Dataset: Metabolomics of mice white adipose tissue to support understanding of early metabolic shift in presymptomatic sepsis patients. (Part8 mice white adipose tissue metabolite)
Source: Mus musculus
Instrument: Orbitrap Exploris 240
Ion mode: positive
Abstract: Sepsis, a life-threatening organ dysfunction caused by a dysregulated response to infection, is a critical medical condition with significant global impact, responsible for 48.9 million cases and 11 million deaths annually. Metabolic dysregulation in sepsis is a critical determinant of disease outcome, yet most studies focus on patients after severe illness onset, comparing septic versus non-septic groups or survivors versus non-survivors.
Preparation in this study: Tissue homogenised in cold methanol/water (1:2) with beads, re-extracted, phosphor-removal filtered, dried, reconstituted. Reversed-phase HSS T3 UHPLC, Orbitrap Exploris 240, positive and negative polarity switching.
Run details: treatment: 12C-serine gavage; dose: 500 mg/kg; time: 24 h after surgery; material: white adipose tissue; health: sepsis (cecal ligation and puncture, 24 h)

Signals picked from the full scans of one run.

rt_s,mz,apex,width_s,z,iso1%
659,327.078,6.8e4,3,-,-
659,141.001,6.6e4,9,-,-
659,454.767,6.4e4,7,-,-
659,119.085,6.2e4,6,-,-
660,144.983,8.5e4,66,-,-
660,467.301,6.5e4,26,-,-
660,522.753,6.2e4,7,-,-
660,716.437,6.1e4,8,-,-
660,172.170,6.0e4,5,-,-
660,624.237,6.0e4,3,-,-
660,295.263,5.1e4,8,-,-
660,732.547,4.1e5,5,1,37
660,468.290,1.4e5,5,-,-
660,469.295,1.2e5,13,-,-
660,514.377,9.3e4,18,2,62
660,532.710,8.3e4,10,-,-
660,445.288,6.7e4,6,-,-
660,503.799,6.2e4,6,-,-
660,760.463,5.7e4,6,-,-
661,492.364,9.9e4,22,-,-
661,541.414,8.4e4,3,-,-
661,190.988,8.3e4,24,-,-
661,187.133,6.8e4,4,-,-
662,242.248,1.1e5,5,-,-
662,461.363,9.2e4,20,-,-
662,326.147,8.0e4,11,-,-
662,287.269,7.2e4,5,-,-
662,185.154,6.8e4,9,-,-
662,125.107,6.2e4,5,-,-
662,688.521,4.6e5,5,1,39
662,255.232,4.4e5,6,1,15
662,584.472,2.2e5,6,1,30
662,237.221,1.7e5,6,-,-
662,664.427,1.6e5,5,-,-
662,85.101,1.0e5,55,-,-
662,565.855,9.4e4,9,-,-
662,231.232,8.6e4,3,-,-
662,639.398,7.9e4,5,-,-
662,277.214,6.9e4,5,-,-
662,154.123,6.0e4,5,-,-
